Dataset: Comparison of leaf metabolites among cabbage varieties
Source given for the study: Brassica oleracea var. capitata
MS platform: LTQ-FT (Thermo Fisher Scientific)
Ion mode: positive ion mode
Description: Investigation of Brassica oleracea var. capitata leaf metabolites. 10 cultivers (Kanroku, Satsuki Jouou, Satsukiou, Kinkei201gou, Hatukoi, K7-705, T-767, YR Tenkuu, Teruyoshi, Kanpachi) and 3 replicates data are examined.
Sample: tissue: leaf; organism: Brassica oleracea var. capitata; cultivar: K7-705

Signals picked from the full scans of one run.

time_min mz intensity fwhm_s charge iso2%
18.67 551.351 2.6e4 17 - -
18.67 399.111 2.5e4 13 - -
18.67 1087.352 1.8e4 8 - -
18.67 207.159 9.4e3 27 - -
18.70 399.118 2.2e4 14 - -
18.70 818.396 9.0e3 30 - -
18.74 649.197 3.0e4 11 - -
18.74 374.144 2.8e4 9 - -
18.74 198.185 1.2e4 25 - -
18.82 811.919 3.0e4 34 - -
18.82 380.037 1.6e4 17 - -
18.82 391.284 1.1e4 52 - -
18.82 324.206 1.1e4 28 - -
18.82 282.279 7.2e3 33 - -
18.85 369.116 2.4e4 11 - -
18.85 269.813 8.8e3 15 - -
18.85 195.087 8.4e3 50 - -
18.89 834.908 1.1e4 17 - -
18.92 369.118 5.3e4 9 - -
18.92 198.185 1.2e4 9 - -
18.92 812.420 8.6e3 22 - -
18.92 215.849 8.5e3 15 - -
18.96 1118.763 8.4e3 17 - -
19.01 470.165 2.5e4 7 - -
19.01 487.192 2.4e4 9 - -
19.01 382.029 1.9e4 28 - -
19.04 1121.730 1.1e4 63 - -
19.07 610.274 1.7e4 95 - -
19.07 223.621 9.2e3 13 - -
19.11 633.177 3.1e4 8 - -
19.11 249.206 1.9e4 19 - -
19.11 640.286 1.1e4 13 - -
19.11 609.234 6.8e3 124 - -
19.14 224.185 1.7e4 7 - -
19.14 308.000 1.3e4 30 - -
19.14 199.029 1.1e4 26 - -
19.14 235.174 7.1e3 143 - -
19.17 476.227 3.2e4 13 - -
19.17 381.035 2.5e4 35 - -
19.17 382.029 1.9e4 15 - -
19.17 818.896 8.1e3 44 - -
19.17 834.407 7.0e3 22 - -
19.22 432.280 4.9e4 7 - -
19.22 207.159 7.4e3 9 - -
19.26 378.039 4.0e4 57 - -
19.26 309.997 1.2e4 98 - -
19.26 811.902 9.6e3 26 - -
19.29 387.128 3.9e4 8 - -
19.29 457.091 2.1e4 6 - -
19.29 324.207 1.4e4 53 - -
19.29 1123.598 1.2e4 23 - -
19.29 469.339 7.8e3 10 - -
19.32 404.150 5.2e4 13 - -
19.32 1003.475 3.1e4 11 2 -
19.32 409.110 1.7e4 13 - -
19.32 142.097 9.1e3 56 - -
19.36 538.191 5.2e4 9 - -
19.36 404.144 4.2e4 11 - -
19.36 404.160 3.5e4 13 1 -
19.36 995.401 3.2e4 15 1 -
19.36 225.075 3.1e4 13 - -
19.36 774.253 3.1e4 9 - -
19.36 266.102 3.0e4 9 - -
19.36 790.236 2.8e4 8 - -
19.36 198.185 1.7e4 26 - -
19.36 404.164 1.6e4 13 1 -
19.36 294.264 1.4e4 40 - -
19.39 611.277 8.0e3 34 - -
19.44 381.035 2.9e4 15 - -
19.44 374.144 1.4e4 13 - -
19.44 223.621 9.9e3 26 - -
19.47 818.395 7.2e3 40 - -
19.50 1495.698 1.3e4 179 - -
19.50 236.180 1.2e4 77 - -
19.50 267.236 8.1e3 141 - -
19.54 198.185 1.3e4 20 - -
19.54 142.097 8.7e3 25 - -
19.57 818.412 3.0e4 206 - -
19.57 380.022 1.9e4 367 - -
19.57 1102.625 1.1e4 21 - -
19.60 531.170 4.4e4 9 - -
19.60 382.029 2.1e4 23 - -
19.60 1118.765 8.4e3 18 - -
19.65 469.353 4.4e4 44 - -
19.65 381.035 2.8e4 32 - -
19.65 224.185 1.8e4 47 - -
19.68 812.416 1.2e4 29 - -
19.74 387.128 2.0e4 8 - -
19.78 930.365 4.6e4 14 1 -
19.78 660.203 2.8e4 12 - -
19.81 322.089 4.1e4 12 - -
19.81 339.115 1.8e4 12 - -
19.81 339.111 9.6e3 16 - -
19.84 930.343 8.9e3 11 - -
19.84 640.286 7.1e3 29 - -
19.89 470.356 2.4e4 117 - -
19.92 199.029 1.2e4 46 - -
19.92 626.279 1.0e4 40 - -
19.95 382.029 2.1e4 25 - -
19.95 198.185 1.4e4 31 - -
